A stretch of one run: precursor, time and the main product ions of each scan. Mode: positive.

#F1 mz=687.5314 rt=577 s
120.9983:19  137.1322:20  177.1115:22
181.9461:21  213.1178:23  216.9220:20
227.0244:19  227.9480:26  239.0966:19
245.0787:26  260.9062:20  282.0560:22
285.0122:27  353.9200:20  355.2624:98
356.2675:22  448.8028:21  476.0056:19
684.5568:68  685.2135:22  685.5222:100
687.5352:23

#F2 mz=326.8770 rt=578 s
90.9786:100  158.9659:41  190.9028:59
200.8771:31  202.8755:33  208.9187:25
212.8826:38  215.8895:27  217.9009:28
233.8961:32  239.8871:32  243.8798:45
252.8829:34  256.8852:40  258.0144:28
261.9010:53  264.8869:46  270.8509:23
275.1605:36  279.9031:35  303.9188:37
325.2823:39

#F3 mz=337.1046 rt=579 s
108.9124:3  133.0860:21  151.0087:32
151.0918:24  169.0434:10  170.9641:20
190.8987:21  197.1806:33  207.1380:22
222.9153:23  270.8934:18  270.9752:32
291.9369:29  296.1469:24  300.9973:33
302.8004:16  303.2953:16  316.2938:30
319.2849:15  334.9535:17  335.2300:26
337.1044:100

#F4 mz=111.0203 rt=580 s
97.0057:82  98.9618:100  106.0150:32
108.9478:47  111.0234:77

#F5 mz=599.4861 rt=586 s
95.0691:1  101.0612:1  169.2012:1
193.1067:1  226.9537:1  264.8644:1
273.1659:1  288.8474:1  329.3379:1
340.3015:1  480.5140:1  493.1201:1
506.0773:1  510.2630:1  533.4871:1
535.2288:1  553.2882:1  563.3642:1
596.9661:1  597.4123:1  597.9732:1
599.4875:100

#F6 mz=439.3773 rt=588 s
216.0037:36  225.7622:11  306.8861:24
352.8102:9  353.6995:5  437.3747:26
439.3770:100

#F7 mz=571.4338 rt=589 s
101.0931:3  117.0874:2  120.9894:3
154.0211:3  169.9414:3  207.0149:3
249.0343:4  284.2937:2  295.2067:2
296.2220:4  322.1007:3  332.2155:2
338.9382:3  344.7641:3  437.3199:3
451.2777:2  467.3741:3  526.4156:2
548.8959:2  564.3737:3  567.3246:2
571.4337:100

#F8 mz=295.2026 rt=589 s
85.1023:19  133.0103:13  135.0148:10
148.9732:11  155.0517:13  156.0484:16
158.9650:12  160.9892:15  161.0107:11
162.9703:10  182.8990:10  183.0792:16
191.0181:10  206.0307:10  207.0170:11
208.0086:11  210.0407:11  226.9546:22
247.0555:12  267.0492:11  275.1273:10
295.2028:100

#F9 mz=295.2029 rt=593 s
90.9775:14  105.9801:16  154.0558:16
158.9667:14  162.8563:13  190.0194:15
193.0210:18  204.9977:15  207.0236:13
209.0290:30  211.0447:17  222.1621:21
231.0468:12  247.0464:17  249.0658:17
250.0654:15  251.0810:16  253.0537:13
262.0794:13  270.9883:13  273.1756:16
295.2040:100

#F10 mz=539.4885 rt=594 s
112.1247:28  117.0875:14  170.2059:14
184.2136:18  184.8888:13  199.1480:15
200.9447:13  226.9554:15  235.1962:21
266.9130:14  286.3180:22  330.8366:13
342.3287:22  344.3599:15  358.8876:16
389.2661:13  423.4138:15  459.8706:13
484.2776:21  530.8864:16  537.4300:14
539.4857:100

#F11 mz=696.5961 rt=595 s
98.1071:14  117.0885:12  125.1309:9
127.1510:22  141.1637:22  197.2268:18
200.9586:12  226.9535:13  255.2910:12
257.2514:10  283.2576:12  321.8615:9
489.8798:10  506.6669:10  555.4478:24
556.4622:9  556.7952:10  679.5849:13
680.5746:16  681.5587:10  693.4694:10
696.5994:100

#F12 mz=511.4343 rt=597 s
117.0918:7  135.0264:7  158.9601:5
230.8142:5  238.9151:5  243.9439:6
270.3211:5  282.8477:6  290.8001:6
306.8917:6  326.7273:5  336.8008:6
340.7452:5  341.7956:5  348.7588:6
391.7569:5  424.7813:9  444.8523:6
492.7624:9  493.7470:6  502.9379:5
511.4345:100

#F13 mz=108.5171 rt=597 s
81.9969:6  88.0024:17  88.0237:11
89.9630:10  89.9998:16  90.9510:9
97.0085:9  97.8730:15  97.9065:3
98.0131:100  98.0422:4  99.8795:6
100.0087:9  106.0128:14  107.0141:12

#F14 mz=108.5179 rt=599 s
86.0089:17  87.0042:61  89.0066:13
89.9620:13  90.1204:8  90.9463:21
95.0106:16  95.0263:9  96.0111:40
97.0052:14  97.0192:14  98.0139:100
98.9794:7  99.0130:22  100.0106:12
100.1259:12  105.0098:15  106.0168:15

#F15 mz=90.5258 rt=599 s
78.0016:6  78.9968:5  79.0178:54
80.0179:7  81.9519:6  83.9945:6
87.0061:9  88.0227:100

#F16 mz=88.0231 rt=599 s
76.9325:80  79.0180:88  83.9945:84
86.0476:75  88.0228:100

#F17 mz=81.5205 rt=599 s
79.0180:100

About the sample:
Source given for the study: Homo sapiens
Acquired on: maXis
Study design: Personal beauty products brought in by volunteers were analysed by LC-MS/MS to catalogue ingredients that later appear on skin. The products were sampled before the study (T0) and when volunteers returned to their normal routine (weeks 7-9). Each run is one product from one volunteer.
Material: personal beauty product
Method: UPLC-Q-TOF maXis positive mode
Study: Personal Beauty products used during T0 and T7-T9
